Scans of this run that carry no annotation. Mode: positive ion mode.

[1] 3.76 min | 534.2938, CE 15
**large (>15%)** 475.2203	104.1076	534.2934	281.0508	476.2247
**small (<15%)** 477.2211	105.1103

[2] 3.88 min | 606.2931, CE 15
**large (>15%)** 547.2182	104.1071	355.0712	606.2928	281.0518	266.9995	547.2307	221.0850	548.2191	400.9822

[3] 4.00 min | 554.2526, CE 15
**large (>15%)** 554.2529	104.1068	499.2244	518.2296	499.2132	536.2397	500.2155	429.2370	411.2299	519.2341

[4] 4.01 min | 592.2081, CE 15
**large (>15%)** 592.2086
**small (<15%)** 185.0986	532.2573	104.1087	533.2535	552.3080	532.2449	105.1096	534.2905	550.2949

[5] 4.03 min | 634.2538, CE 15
**large (>15%)** 547.1852	634.2549	548.1891	531.1931
**small (<15%)** 549.1899	576.2398	549.1740	532.1862

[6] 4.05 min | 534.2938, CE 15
**large (>15%)** 475.2204	104.1074	534.2935	476.2238
**small (<15%)** 477.2215	281.0516	105.1103

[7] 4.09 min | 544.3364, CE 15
**large (>15%)** 184.0736	487.2773	485.2624	104.1073	544.3358	341.3042	124.9998
**small (<15%)** 486.2643	488.2839	339.2876

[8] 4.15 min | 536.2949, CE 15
**large (>15%)** 104.1073	477.2220	476.2256	148.0041	281.0503	484.2416	502.2537	413.2638	536.2895	536.3018

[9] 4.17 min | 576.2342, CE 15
**large (>15%)** 576.2345
**small (<15%)** 104.1075	518.3180	517.1517	521.2031

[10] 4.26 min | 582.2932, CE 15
**large (>15%)** 523.2199	104.1073	582.2956	525.2313	524.2220	341.3045
**small (<15%)** 155.0108	342.3085	105.1126	526.2371

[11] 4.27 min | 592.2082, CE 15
**large (>15%)** 592.2090
**small (<15%)** 533.2590	185.0987	532.2460	552.3063	104.1072	532.2617	278.1857	127.0339	146.9822

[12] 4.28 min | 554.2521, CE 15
**large (>15%)** 429.2371	536.2401	518.2318	500.2221	554.2594	499.2229	411.2287	104.1081	499.2139	537.2431

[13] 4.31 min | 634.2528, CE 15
**large (>15%)** 547.1844	634.2530	548.1879
**small (<15%)** 549.1823	531.1874	576.2325	531.1973	532.1942	575.1802	560.2631

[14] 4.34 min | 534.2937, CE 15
**large (>15%)** 475.2200	104.1073	534.2930	476.2226
**small (<15%)** 484.2425	281.0515	148.0042	413.2659	147.0664	395.2569

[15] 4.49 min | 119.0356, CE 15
**large (>15%)** 119.0350
**small (<15%)** 113.0947

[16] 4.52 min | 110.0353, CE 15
**large (>15%)** 110.0362	110.0319

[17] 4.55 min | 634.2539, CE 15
**large (>15%)** 547.1861	634.2524	548.1884	531.1919	549.1860
**small (<15%)** 532.1938

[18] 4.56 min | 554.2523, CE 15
**large (>15%)** 536.2421	554.2521	518.2305	104.1076	429.2384	500.2173	499.2250	499.2144	411.2276	519.2354

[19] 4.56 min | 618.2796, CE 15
**large (>15%)** 531.2130	618.2805	532.2126	515.2159
**small (<15%)** 532.2231	190.0184	516.2194	257.0899	533.2166	363.0969

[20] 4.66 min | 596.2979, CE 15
**large (>15%)** 185.0991	552.3035	552.3161	553.3121	278.1856	198.1046	211.1134	384.1949	127.0327	596.2950

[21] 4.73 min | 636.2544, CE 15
**large (>15%)** 549.1882	548.1884	636.2521	550.1866	549.1735
**small (<15%)** 548.2009	547.1853	533.1834	532.1887	551.2001

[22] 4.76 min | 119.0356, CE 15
**large (>15%)** 119.0353
**small (<15%)** 104.2146	113.0962

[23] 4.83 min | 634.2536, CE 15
**large (>15%)** 547.1863	634.2531	548.1885	531.1905
**small (<15%)** 549.1845

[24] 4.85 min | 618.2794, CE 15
**large (>15%)** 531.2112	618.2800	515.2176	532.2105
**small (<15%)** 532.2230	257.0904	533.2127	190.0162	516.2192	177.0095

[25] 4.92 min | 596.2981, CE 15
**large (>15%)** 185.0981	552.3088	596.2977	553.3121	198.1063	127.0332	278.1849	186.1030	384.1933	126.0251

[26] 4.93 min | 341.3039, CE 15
**large (>15%)** 240.2337	341.3065	241.2335
**small (<15%)** 296.2898	241.2413	155.0882

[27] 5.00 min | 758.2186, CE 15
**large (>15%)** 281.0508	184.0730	341.0175	147.0666	221.0844	282.0518	207.0328	124.8340	415.0361
**small (<15%)** 342.0193

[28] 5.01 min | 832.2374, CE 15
**large (>15%)** 355.0690	281.0509	221.0839	341.0169	356.0713	267.0000	207.0325	282.0512	147.0659
**small (<15%)** 357.0667

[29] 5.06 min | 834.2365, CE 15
**large (>15%)** 281.0499	355.0693	221.0845	356.0710	184.0721	357.0652	266.9983	282.0535	147.0654	341.0172

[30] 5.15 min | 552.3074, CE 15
**large (>15%)** 552.3082	185.0981	184.0731	126.0251
**small (<15%)** 536.2378	198.1052	500.2216	278.1869	187.0951	211.1130

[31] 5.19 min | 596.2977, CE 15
**large (>15%)** 185.0983	552.3085	553.3102	384.1949
**small (<15%)** 126.0255	127.0323	596.3012	186.1056	198.1063	554.3102

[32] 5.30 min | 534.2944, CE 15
**large (>15%)** 104.1078	475.2187	534.2936	184.0749	281.0504	475.2292	477.2263
**small (<15%)** 476.2294	105.1096	313.2748

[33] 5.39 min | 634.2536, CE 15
**large (>15%)** 547.1860	634.2544	548.1885	531.1901	549.1875

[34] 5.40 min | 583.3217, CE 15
**large (>15%)** 341.3043	155.0102	342.3090
**small (<15%)** 104.1071	429.3227	499.2142	523.2156	499.2023	422.2752	317.0603

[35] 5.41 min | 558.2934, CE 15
**large (>15%)** 104.1075	499.2201	558.2960	501.2408	500.2215	503.2497	501.2289
**small (<15%)** 500.2353	500.2110	227.0978

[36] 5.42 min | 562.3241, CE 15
**large (>15%)** 341.3034	503.2512	128.0159	104.1075	504.2533	155.0103	562.3176	445.2393
**small (<15%)** 342.3097	507.2442

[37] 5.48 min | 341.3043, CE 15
**large (>15%)** 240.2324	341.3044
**small (<15%)** 296.2950	145.1021	241.2341	241.2415	261.2375	296.3004	167.0859	132.0595

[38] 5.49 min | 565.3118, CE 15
**large (>15%)** 341.3041	342.3098	184.0744	155.0111
**small (<15%)** 565.3087	507.2471	124.9994	481.2385	185.0974	104.1077

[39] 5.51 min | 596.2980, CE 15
**large (>15%)** 185.0976	552.3035	596.2951	552.3163	210.1061	341.3035	198.1055	553.3028	186.1001	212.1230

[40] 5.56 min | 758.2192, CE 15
**large (>15%)** 281.0503	341.0176	184.0731	221.0854	282.0519	147.0659	207.0326	415.0364	326.9652
**small (<15%)** 758.2210

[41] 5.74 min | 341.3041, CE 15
**large (>15%)** 240.2315	341.3044	241.2332
**small (<15%)** 283.1519	296.2905	299.0367	241.2457	160.9844

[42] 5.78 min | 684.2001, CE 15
**large (>15%)** 341.0168	221.0841	429.0915	342.0175	207.0326	355.0712	147.0658	281.0500
**small (<15%)** 266.9987	431.0851

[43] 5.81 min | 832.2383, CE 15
**large (>15%)** 355.0692	281.0503	221.0843	266.9980	207.0342	341.0172	282.0506	832.2358
**small (<15%)** 326.9661	147.0674

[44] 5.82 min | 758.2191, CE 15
**large (>15%)** 281.0502	341.0172	184.0741	147.0652	282.0518	221.0852	207.0325	342.0161	326.9654
**small (<15%)** 415.0359

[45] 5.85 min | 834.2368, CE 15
**large (>15%)** 355.0683	281.0523	357.0663	221.0847	282.0508	356.0656	267.0006	147.0651	267.9992	283.0511

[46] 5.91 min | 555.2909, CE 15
**large (>15%)** 313.2733	155.0101
**small (<15%)** 314.2752	109.1011	401.2879	156.0118	537.2764

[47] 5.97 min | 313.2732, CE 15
**large (>15%)** 140.0171	166.0315	208.0426	149.0054	121.0113
**small (<15%)** 133.0522	167.0351	141.0219	162.0213	108.0451

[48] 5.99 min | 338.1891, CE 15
**large (>15%)** 185.0986	126.0239	338.1941	127.0336
**small (<15%)** 279.1221	100.0222	127.0289	186.1001	279.1135	296.2956

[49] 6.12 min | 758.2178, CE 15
**large (>15%)** 281.0496	341.0175	184.0730	282.0510	221.0824	147.0661	355.0691
**small (<15%)** 326.9633	415.0364	429.0879

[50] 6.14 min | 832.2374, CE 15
**large (>15%)** 355.0690	221.0848	281.0490	356.0684	266.9989	281.0547	341.0217	357.0707	147.0663	326.9638

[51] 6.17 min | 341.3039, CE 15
**large (>15%)** 240.2330
**small (<15%)** 241.2395	341.3018	129.0231	296.2903	222.1455	296.3016	135.1200	255.2162	300.1765

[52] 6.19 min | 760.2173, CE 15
**large (>15%)** 281.0514	282.0511	341.0201	283.0450	221.0831	184.0713	147.0645	355.0686	207.0325	504.1010

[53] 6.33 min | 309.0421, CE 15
**large (>15%)** 181.0095	166.0314	174.9951	147.0600	149.1004	140.0146	152.0717
**small (<15%)** 129.1380	193.1346	100.1103

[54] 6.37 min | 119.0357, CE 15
**large (>15%)** 119.0352
**small (<15%)** 100.2695

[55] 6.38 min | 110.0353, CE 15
**large (>15%)** 110.0336	110.0380

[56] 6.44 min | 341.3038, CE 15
**large (>15%)** 341.3031	240.2341	225.1309	240.2255	178.1041
**small (<15%)** 180.1734	200.2228	275.8466	323.9613	118.0686

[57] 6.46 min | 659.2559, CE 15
**large (>15%)** 659.2658	659.2483	481.2045	302.9661	479.1888	481.2211	482.2103
**small (<15%)** 302.9559	481.1908	467.3769

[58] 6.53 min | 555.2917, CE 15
**large (>15%)** 159.0282	291.0693	313.2752
**small (<15%)** 155.0106

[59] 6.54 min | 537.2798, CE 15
**large (>15%)** 137.0470	313.2757
**small (<15%)** 281.0515	313.2672	314.2771	437.2290	373.1530	282.0553

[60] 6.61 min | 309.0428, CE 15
**large (>15%)** 152.0727	181.0082	176.9981	211.1780	253.1552	180.9482	262.1823	165.1302	188.1089	263.1830

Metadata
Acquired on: Waters SYNAPT G2-S
